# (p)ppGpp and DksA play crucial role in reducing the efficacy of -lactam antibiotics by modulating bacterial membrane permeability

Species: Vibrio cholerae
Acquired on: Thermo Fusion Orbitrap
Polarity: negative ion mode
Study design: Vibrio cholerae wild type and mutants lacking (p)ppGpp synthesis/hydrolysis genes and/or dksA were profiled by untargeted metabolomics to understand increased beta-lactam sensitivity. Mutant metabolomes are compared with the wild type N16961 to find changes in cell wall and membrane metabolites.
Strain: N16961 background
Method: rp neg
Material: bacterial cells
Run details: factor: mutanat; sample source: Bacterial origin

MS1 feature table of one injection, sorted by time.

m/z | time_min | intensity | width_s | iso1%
352.9123 | 9.18 | 1.0e4 | 75 | -
376.9037 | 9.18 | 1.0e4 | 60 | -
302.9874 | 9.21 | 3.9e4 | 48 | -
483.0085 | 9.21 | 3.8e4 | 59 | -
296.9778 | 9.21 | 3.0e4 | 14 | -
520.9104 | 9.21 | 2.9e4 | 121 | -
421.0112 | 9.21 | 2.8e4 | 57 | -
339.0049 | 9.21 | 2.5e4 | 45 | -
442.8941 | 9.21 | 2.5e4 | 76 | -
479.0335 | 9.21 | 1.9e4 | 46 | -
347.0136 | 9.21 | 1.8e4 | 59 | -
159.9792 | 9.21 | 1.6e4 | 270 | -
424.0116 | 9.21 | 1.4e4 | 27 | -
330.9824 | 9.21 | 1.3e4 | 37 | -
385.0309 | 9.21 | 1.3e4 | 57 | -
491.0337 | 9.21 | 1.2e4 | 23 | -
451.0387 | 9.24 | 3.8e4 | 46 | -
515.0145 | 9.24 | 3.7e4 | 53 | -
465.0179 | 9.24 | 3.6e4 | 52 | -
497.0241 | 9.24 | 2.7e4 | 61 | -
463.0018 | 9.24 | 2.6e4 | 66 | -
431.0323 | 9.24 | 2.3e4 | 48 | -
399.0260 | 9.24 | 2.3e4 | 46 | -
529.0301 | 9.24 | 2.2e4 | 55 | -
445.0113 | 9.24 | 2.2e4 | 69 | -
398.9901 | 9.24 | 2.0e4 | 43 | -
407.0143 | 9.24 | 1.7e4 | 55 | -
339.0247 | 9.24 | 1.5e4 | 27 | -
465.0543 | 9.24 | 1.4e4 | 30 | -
484.9881 | 9.24 | 1.3e4 | 44 | -
178.9937 | 9.24 | 1.3e4 | 20 | -
377.0040 | 9.26 | 2.3e4 | 46 | -
453.0176 | 9.26 | 2.1e4 | 62 | -
292.9827 | 9.26 | 1.9e4 | 25 | -
372.9742 | 9.26 | 1.8e4 | 30 | -
379.0197 | 9.26 | 1.8e4 | 48 | -
425.0229 | 9.26 | 1.7e4 | 34 | -
310.9932 | 9.26 | 1.7e4 | 32 | -
280.9855 | 9.26 | 1.3e4 | 14 | -
381.0356 | 9.26 | 1.1e4 | 41 | -
334.9935 | 9.29 | 3.8e4 | 53 | -
417.0168 | 9.29 | 3.6e4 | 61 | -
365.0041 | 9.29 | 3.1e4 | 64 | -
397.0104 | 9.29 | 3.0e4 | 50 | -
391.0200 | 9.29 | 1.4e4 | 20 | -
336.9892 | 9.29 | 1.4e4 | 14 | -
334.9774 | 9.29 | 1.2e4 | 28 | -
471.0080 | 9.32 | 3.2e4 | 48 | -
436.9868 | 9.32 | 2.9e4 | 43 | -
357.0153 | 9.32 | 2.8e4 | 30 | -
240.9289 | 9.32 | 2.4e4 | 78 | -
480.9926 | 9.32 | 2.0e4 | 73 | -
349.0089 | 9.32 | 1.9e4 | 37 | -
448.9863 | 9.32 | 1.9e4 | 77 | -
383.0309 | 9.32 | 1.2e4 | 12 | -
416.9808 | 9.32 | 1.1e4 | 41 | -
533.0417 | 9.35 | 3.4e4 | 41 | -
449.0229 | 9.35 | 3.4e4 | 53 | -
363.0055 | 9.35 | 3.0e4 | 29 | -
424.9861 | 9.35 | 2.3e4 | 53 | -
515.0511 | 9.35 | 2.1e4 | 34 | -
486.9837 | 9.35 | 2.1e4 | 55 | -
401.0039 | 9.35 | 2.0e4 | 20 | -
381.0152 | 9.35 | 2.0e4 | 39 | -
595.0217 | 9.35 | 2.0e4 | 73 | -
345.0148 | 9.35 | 2.0e4 | 21 | -
369.0152 | 9.35 | 1.8e4 | 29 | -
411.0260 | 9.35 | 1.8e4 | 39 | -
312.9921 | 9.35 | 1.7e4 | 23 | -
308.9780 | 9.35 | 1.7e4 | 7 | -
435.0273 | 9.35 | 1.7e4 | 41 | -
359.0131 | 9.35 | 1.6e4 | 39 | -
577.0309 | 9.35 | 1.6e4 | 80 | -
543.0459 | 9.35 | 1.6e4 | 32 | -
497.0603 | 9.35 | 1.1e4 | 11 | -
415.0011 | 9.38 | 3.9e4 | 52 | -
499.0198 | 9.38 | 3.7e4 | 50 | -
468.9928 | 9.38 | 3.6e4 | 48 | -
411.0068 | 9.38 | 3.6e4 | 41 | -
428.9973 | 9.38 | 3.3e4 | 45 | -
394.9946 | 9.38 | 3.1e4 | 41 | -
547.0206 | 9.38 | 3.1e4 | 57 | -
290.9874 | 9.38 | 3.0e4 | 57 | -
366.9995 | 9.38 | 2.5e4 | 46 | -
429.0166 | 9.38 | 2.5e4 | 48 | -
344.9980 | 9.38 | 2.0e4 | 12 | -
457.0291 | 9.38 | 1.9e4 | 34 | -
467.0335 | 9.38 | 1.9e4 | 45 | -
511.0396 | 9.38 | 1.7e4 | 41 | -
461.0229 | 9.38 | 1.7e4 | 48 | -
454.9776 | 9.38 | 1.4e4 | 32 | -
389.0217 | 9.38 | 1.3e4 | 9 | -
99.9256 | 9.38 | 1.1e4 | 108 | -
460.9869 | 9.38 | 1.1e4 | 25 | -
356.9955 | 9.41 | 3.6e4 | 29 | -
332.9791 | 9.41 | 2.2e4 | 7 | -
336.9730 | 9.41 | 1.9e4 | 9 | -
378.9832 | 9.41 | 1.8e4 | 18 | -
286.9762 | 9.41 | 1.2e4 | 9 | -
362.9876 | 9.44 | 2.4e4 | 36 | -
321.2107 | 9.47 | 2.8e4 | 21 | -
330.9994 | 9.47 | 2.7e4 | 12 | -
364.9849 | 9.47 | 2.3e4 | 20 | -
432.9917 | 9.50 | 3.7e4 | 48 | -
400.9855 | 9.50 | 3.1e4 | 46 | -
384.9903 | 9.50 | 2.2e4 | 48 | -
342.9794 | 9.50 | 1.5e4 | 7 | -
463.0384 | 9.50 | 1.4e4 | 43 | -
533.0050 | 9.53 | 3.6e4 | 59 | -
399.0058 | 9.53 | 3.0e4 | 43 | -
380.9962 | 9.53 | 2.9e4 | 21 | -
427.0010 | 9.53 | 2.7e4 | 46 | -
461.0039 | 9.53 | 2.6e4 | 48 | -
443.0133 | 9.53 | 2.5e4 | 48 | -
387.0058 | 9.53 | 2.4e4 | 41 | -
395.0138 | 9.53 | 1.8e4 | 69 | -
663.0086 | 9.53 | 1.6e4 | 57 | -
441.0161 | 9.53 | 1.6e4 | 30 | -
563.0321 | 9.56 | 3.1e4 | 46 | -
352.9841 | 9.56 | 3.1e4 | 39 | -
392.9806 | 9.56 | 2.9e4 | 27 | -
579.0271 | 9.56 | 2.8e4 | 52 | -
479.0135 | 9.56 | 2.7e4 | 46 | -
481.0290 | 9.56 | 2.5e4 | 57 | -
439.0185 | 9.56 | 2.3e4 | 27 | -
401.0214 | 9.56 | 2.1e4 | 36 | -
409.0104 | 9.56 | 2.1e4 | 39 | -
160.8419 | 9.56 | 1.7e4 | 46 | -
593.0425 | 9.56 | 1.7e4 | 43 | -
421.0279 | 9.56 | 1.2e4 | 16 | -
531.0260 | 9.59 | 3.7e4 | 46 | -
416.9966 | 9.59 | 3.5e4 | 41 | -
419.0123 | 9.59 | 3.5e4 | 30 | -
404.9966 | 9.59 | 3.2e4 | 36 | -
368.9792 | 9.59 | 3.0e4 | 45 | -
451.0185 | 9.59 | 2.9e4 | 27 | -
518.9896 | 9.59 | 2.7e4 | 55 | -
456.9916 | 9.59 | 2.6e4 | 55 | -
571.0019 | 9.59 | 2.6e4 | 50 | -
485.0240 | 9.59 | 2.3e4 | 55 | -
513.0352 | 9.59 | 2.3e4 | 45 | -
438.9826 | 9.59 | 2.1e4 | 46 | -
547.0573 | 9.59 | 1.9e4 | 41 | -
495.0272 | 9.59 | 1.8e4 | 78 | -
579.0635 | 9.59 | 1.7e4 | 29 | -
413.0216 | 9.59 | 1.6e4 | 21 | -
549.0360 | 9.59 | 1.5e4 | 25 | -
597.0177 | 9.62 | 3.6e4 | 53 | -
665.0417 | 9.62 | 3.6e4 | 32 | -
447.0073 | 9.62 | 3.5e4 | 50 | -
508.9856 | 9.62 | 3.4e4 | 46 | -
450.9825 | 9.62 | 3.0e4 | 41 | -
600.9927 | 9.62 | 2.9e4 | 36 | -
629.0239 | 9.62 | 2.7e4 | 43 | -
545.0046 | 9.62 | 2.6e4 | 64 | -
577.0113 | 9.62 | 2.6e4 | 46 | -
661.0304 | 9.62 | 2.6e4 | 34 | -
647.0509 | 9.62 | 2.6e4 | 30 | -
611.0139 | 9.62 | 2.5e4 | 46 | -
348.9900 | 9.62 | 2.5e4 | 18 | -
444.9917 | 9.62 | 2.5e4 | 54 | -
506.9889 | 9.62 | 2.4e4 | 39 | -
643.0391 | 9.62 | 2.3e4 | 32 | -
695.0325 | 9.62 | 2.2e4 | 41 | -
597.0542 | 9.62 | 2.2e4 | 37 | -
627.0081 | 9.62 | 2.1e4 | 48 | -
675.0455 | 9.62 | 2.0e4 | 25 | -
568.9867 | 9.62 | 2.0e4 | 48 | -
629.0603 | 9.62 | 2.0e4 | 30 | -
418.9763 | 9.62 | 1.8e4 | 23 | -
645.0183 | 9.62 | 1.8e4 | 70 | -
541.0302 | 9.62 | 1.8e4 | 46 | -
591.0265 | 9.62 | 1.7e4 | 43 | -
489.0352 | 9.62 | 1.7e4 | 23 | -
320.9779 | 9.62 | 1.6e4 | 29 | -
433.0279 | 9.62 | 1.6e4 | 25 | -
525.0356 | 9.62 | 1.6e4 | 29 | -
691.0209 | 9.62 | 1.6e4 | 36 | -
536.9806 | 9.62 | 1.5e4 | 34 | -
323.2593 | 9.65 | 3.8e4 | 11 | -
615.0084 | 9.65 | 3.8e4 | 46 | -
615.0449 | 9.65 | 3.5e4 | 30 | -
497.0044 | 9.65 | 3.3e4 | 52 | -
550.9957 | 9.65 | 3.2e4 | 55 | -
488.9984 | 9.65 | 3.1e4 | 50 | -
565.0478 | 9.65 | 3.0e4 | 39 | -
521.0049 | 9.65 | 2.8e4 | 57 | -
503.0145 | 9.65 | 2.7e4 | 53 | -
679.0210 | 9.65 | 2.7e4 | 37 | -
697.0115 | 9.65 | 2.7e4 | 36 | -
476.9979 | 9.65 | 2.6e4 | 46 | -
535.0204 | 9.65 | 2.4e4 | 48 | -
431.0142 | 9.65 | 2.4e4 | 93 | -
478.9944 | 9.65 | 2.4e4 | 41 | -
693.0365 | 9.65 | 2.3e4 | 34 | -
476.9795 | 9.65 | 2.3e4 | 43 | -
635.0146 | 9.65 | 2.2e4 | 43 | -
567.0269 | 9.65 | 2.2e4 | 52 | -
561.0364 | 9.65 | 2.1e4 | 53 | -
459.0073 | 9.65 | 2.1e4 | 55 | -
507.0259 | 9.65 | 2.1e4 | 45 | -
530.9893 | 9.65 | 2.0e4 | 62 | -
609.0174 | 9.65 | 2.0e4 | 52 | -
493.0292 | 9.65 | 2.0e4 | 48 | -
442.9952 | 9.65 | 1.9e4 | 64 | -
641.0236 | 9.65 | 1.7e4 | 45 | -
659.0511 | 9.65 | 1.7e4 | 36 | -
653.0053 | 9.65 | 1.6e4 | 45 | -
574.9953 | 9.65 | 1.6e4 | 39 | -
402.9809 | 9.65 | 1.5e4 | 21 | -
644.9994 | 9.65 | 1.4e4 | 37 | -
473.0228 | 9.65 | 1.4e4 | 27 | -
505.0286 | 9.65 | 1.4e4 | 18 | -
673.0298 | 9.65 | 1.3e4 | 27 | -
493.0101 | 9.68 | 3.1e4 | 45 | -
414.9818 | 9.68 | 3.0e4 | 14 | -
482.9886 | 9.68 | 3.0e4 | 46 | -
413.0027 | 9.68 | 2.8e4 | 25 | -
595.0020 | 9.68 | 2.5e4 | 43 | -
475.0195 | 9.68 | 2.5e4 | 46 | -
553.0114 | 9.68 | 2.4e4 | 59 | -
575.0143 | 9.68 | 2.4e4 | 46 | -
446.9879 | 9.68 | 2.3e4 | 39 | -
412.9853 | 9.68 | 2.2e4 | 48 | -
545.0415 | 9.68 | 2.2e4 | 48 | -
477.0170 | 9.68 | 2.1e4 | 66 | -
661.0662 | 9.68 | 2.0e4 | 29 | -
460.9861 | 9.68 | 1.8e4 | 32 | -
523.0194 | 9.68 | 1.7e4 | 30 | -
509.0234 | 9.68 | 1.6e4 | 66 | -
521.0418 | 9.68 | 1.5e4 | 16 | -
581.0426 | 9.68 | 1.5e4 | 12 | -
677.0052 | 9.68 | 1.5e4 | 41 | -
483.0247 | 9.68 | 1.4e4 | 23 | -
457.0093 | 9.71 | 3.3e4 | 29 | -
511.0008 | 9.71 | 2.8e4 | 43 | -
495.0076 | 9.71 | 2.7e4 | 64 | -
513.0162 | 9.71 | 2.5e4 | 39 | -
603.0085 | 9.71 | 2.4e4 | 41 | -
425.0046 | 9.71 | 2.3e4 | 52 | -
585.0177 | 9.71 | 2.2e4 | 48 | -
539.0138 | 9.71 | 2.1e4 | 48 | -
491.0135 | 9.71 | 1.9e4 | 48 | -
620.9987 | 9.71 | 1.8e4 | 37 | -
593.0051 | 9.71 | 1.8e4 | 45 | -
471.0249 | 9.71 | 1.8e4 | 25 | -
729.0177 | 9.71 | 1.7e4 | 39 | -
539.0325 | 9.71 | 1.5e4 | 39 | -
459.3271 | 9.71 | 1.5e4 | 12 | -
498.9839 | 9.71 | 1.3e4 | 45 | -
609.0544 | 9.71 | 1.3e4 | 23 | -
631.0199 | 9.74 | 3.8e4 | 37 | -
583.0020 | 9.74 | 3.7e4 | 50 | -
547.0014 | 9.74 | 3.6e4 | 43 | -
469.0091 | 9.74 | 3.6e4 | 32 | -
529.0106 | 9.74 | 3.5e4 | 45 | -
579.0075 | 9.74 | 3.5e4 | 41 | -
647.0146 | 9.74 | 3.4e4 | 39 | -
632.9989 | 9.74 | 3.2e4 | 37 | -
701.0233 | 9.74 | 3.2e4 | 37 | -
449.0030 | 9.74 | 3.2e4 | 34 | -
645.0357 | 9.74 | 3.0e4 | 37 | -
434.9873 | 9.74 | 3.0e4 | 34 | -
561.0169 | 9.74 | 3.0e4 | 41 | -
525.0164 | 9.74 | 2.8e4 | 39 | -
595.0386 | 9.74 | 2.7e4 | 46 | -
665.0053 | 9.74 | 2.7e4 | 37 | -
430.9952 | 9.74 | 2.7e4 | 75 | -
611.0332 | 9.74 | 2.7e4 | 41 | -
511.0199 | 9.74 | 2.7e4 | 52 | -
697.0478 | 9.74 | 2.6e4 | 32 | -
558.9826 | 9.74 | 2.5e4 | 37 | -
543.0263 | 9.74 | 2.5e4 | 45 | -
593.0236 | 9.74 | 2.5e4 | 37 | -
533.0223 | 9.74 | 2.4e4 | 41 | -
677.0420 | 9.74 | 2.3e4 | 41 | -
526.9950 | 9.74 | 2.2e4 | 41 | -
501.0160 | 9.74 | 2.2e4 | 37 | -
711.0273 | 9.74 | 2.2e4 | 36 | -
713.0233 | 9.74 | 2.0e4 | 41 | -
557.0237 | 9.74 | 1.9e4 | 57 | -
406.9763 | 9.74 | 1.9e4 | 45 | -
517.0300 | 9.74 | 1.9e4 | 46 | -
607.0383 | 9.74 | 1.8e4 | 23 | -
515.0313 | 9.74 | 1.8e4 | 25 | -
577.0476 | 9.74 | 1.8e4 | 32 | -
474.9818 | 9.74 | 1.7e4 | 36 | -
521.0230 | 9.74 | 1.6e4 | 46 | -
627.0278 | 9.74 | 1.6e4 | 71 | -
682.9966 | 9.74 | 1.6e4 | 39 | -
462.9825 | 9.74 | 1.6e4 | 41 | -
571.0388 | 9.74 | 1.5e4 | 34 | -
649.0298 | 9.74 | 1.5e4 | 43 | -
640.9860 | 9.74 | 1.4e4 | 36 | -
618.9843 | 9.74 | 1.3e4 | 23 | -
573.0360 | 9.74 | 1.3e4 | 14 | -
590.9887 | 9.77 | 3.5e4 | 39 | -
613.0292 | 9.77 | 3.3e4 | 39 | -
514.9951 | 9.77 | 3.2e4 | 37 | -
564.9921 | 9.77 | 3.0e4 | 43 | -
509.0042 | 9.77 | 3.0e4 | 41 | -
475.0002 | 9.77 | 2.9e4 | 41 | -
520.9857 | 9.77 | 2.7e4 | 41 | -
715.0388 | 9.77 | 2.7e4 | 36 | -
538.9955 | 9.77 | 2.7e4 | 46 | -
489.0159 | 9.77 | 2.4e4 | 36 | -
494.9886 | 9.77 | 2.3e4 | 39 | -
607.0205 | 9.77 | 2.3e4 | 43 | -
679.0571 | 9.77 | 2.3e4 | 27 | -
627.0449 | 9.77 | 2.2e4 | 37 | -
398.9871 | 9.77 | 2.0e4 | 16 | -
422.9876 | 9.77 | 2.0e4 | 39 | -
599.0334 | 9.77 | 2.0e4 | 37 | -
625.0293 | 9.77 | 2.0e4 | 36 | -
575.0328 | 9.77 | 1.8e4 | 27 | -
667.0015 | 9.77 | 1.8e4 | 45 | -
659.0145 | 9.77 | 1.7e4 | 50 | -
631.0027 | 9.77 | 1.7e4 | 70 | -
580.9873 | 9.77 | 1.6e4 | 37 | -
657.0358 | 9.77 | 1.5e4 | 21 | -
677.0248 | 9.77 | 1.5e4 | 30 | -
641.0605 | 9.77 | 1.4e4 | 14 | -
555.0265 | 9.77 | 1.3e4 | 14 | -
709.0482 | 9.77 | 1.3e4 | 14 | -
410.9877 | 9.80 | 3.4e4 | 30 | -
663.0262 | 9.80 | 3.1e4 | 39 | -
596.9982 | 9.80 | 2.8e4 | 39 | -
532.9860 | 9.80 | 2.1e4 | 46 | -
553.0286 | 9.80 | 1.7e4 | 21 | -
699.0076 | 9.80 | 1.6e4 | 43 | -
617.0041 | 9.83 | 3.8e4 | 41 | -
507.0068 | 9.83 | 3.2e4 | 36 | -
552.9919 | 9.83 | 3.0e4 | 43 | -
543.0074 | 9.83 | 2.7e4 | 45 | -
681.0168 | 9.83 | 2.6e4 | 45 | -
519.0069 | 9.83 | 2.5e4 | 39 | -
541.0106 | 9.83 | 2.4e4 | 39 | -
499.0025 | 9.83 | 2.4e4 | 87 | -
527.0140 | 9.83 | 2.3e4 | 68 | -
528.9917 | 9.83 | 2.3e4 | 48 | -
559.0207 | 9.83 | 2.2e4 | 48 | -
488.9795 | 9.83 | 2.2e4 | 43 | -
589.0295 | 9.83 | 1.9e4 | 41 | -
565.0280 | 9.83 | 1.7e4 | 27 | -
556.9864 | 9.83 | 1.6e4 | 29 | -
603.0451 | 9.83 | 1.6e4 | 23 | -
584.9979 | 9.86 | 3.8e4 | 43 | -
487.0000 | 9.86 | 3.5e4 | 36 | -
523.3045 | 9.86 | 3.4e4 | 9 | -
551.0128 | 9.86 | 3.3e4 | 32 | -
466.9939 | 9.86 | 3.1e4 | 37 | -
157.0117 | 9.86 | 3.0e4 | 119 | -
512.9984 | 9.86 | 2.8e4 | 59 | -
649.0106 | 9.86 | 2.8e4 | 41 | -
559.0014 | 9.86 | 2.3e4 | 46 | -
571.0191 | 9.86 | 2.3e4 | 36 | -
500.9794 | 9.86 | 2.1e4 | 36 | -
591.0087 | 9.86 | 1.8e4 | 41 | -
544.9860 | 9.86 | 1.7e4 | 41 | -
588.9921 | 9.86 | 1.6e4 | 37 | -
675.0263 | 9.86 | 1.6e4 | 36 | -
592.9875 | 9.86 | 1.4e4 | 9 | -
299.9192 | 9.86 | 1.4e4 | 29 | -
765.0357 | 9.86 | 1.2e4 | 23 | -
353.2158 | 9.89 | 3.4e4 | 34 | -
378.9811 | 9.89 | 3.3e4 | 7 | -
687.0076 | 9.89 | 3.0e4 | 36 | -
249.1531 | 9.89 | 2.7e4 | 11 | -
358.9748 | 9.89 | 2.4e4 | 11 | -
617.0238 | 9.89 | 2.4e4 | 46 | -
643.0204 | 9.89 | 2.3e4 | 50 | -
570.9830 | 9.89 | 1.7e4 | 29 | -
573.0176 | 9.89 | 1.6e4 | 34 | -
496.9850 | 9.89 | 1.6e4 | 30 | -
693.0170 | 9.89 | 1.5e4 | 27 | -
623.0139 | 9.89 | 1.4e4 | 34 | -
646.9952 | 9.89 | 1.3e4 | 32 | -
527.0312 | 9.89 | 1.2e4 | 11 | -
512.9793 | 9.89 | 1.2e4 | 23 | -
510.9822 | 9.89 | 1.2e4 | 29 | -
531.0082 | 9.92 | 3.2e4 | 77 | -
548.9982 | 9.92 | 3.1e4 | 48 | -
562.9955 | 9.92 | 2.7e4 | 43 | -
560.9978 | 9.92 | 2.4e4 | 46 | -
629.0047 | 9.92 | 2.1e4 | 45 | -
602.9888 | 9.92 | 2.1e4 | 37 | -
719.0137 | 9.92 | 1.9e4 | 41 | -
661.0110 | 9.92 | 1.8e4 | 37 | -
582.9831 | 9.92 | 1.7e4 | 30 | -
672.9921 | 9.92 | 1.6e4 | 36 | -
608.9990 | 9.92 | 1.6e4 | 30 | -
641.0045 | 9.92 | 1.5e4 | 23 | -
546.9823 | 9.92 | 1.3e4 | 25 | -
715.0020 | 9.92 | 1.1e4 | 14 | -
504.9910 | 9.95 | 3.3e4 | 30 | -
569.0035 | 9.95 | 3.0e4 | 32 | -
634.9951 | 9.95 | 2.8e4 | 37 | -
589.0103 | 9.95 | 2.6e4 | 43 | -
733.0295 | 9.95 | 2.6e4 | 36 | -
563.0147 | 9.95 | 2.4e4 | 77 | -
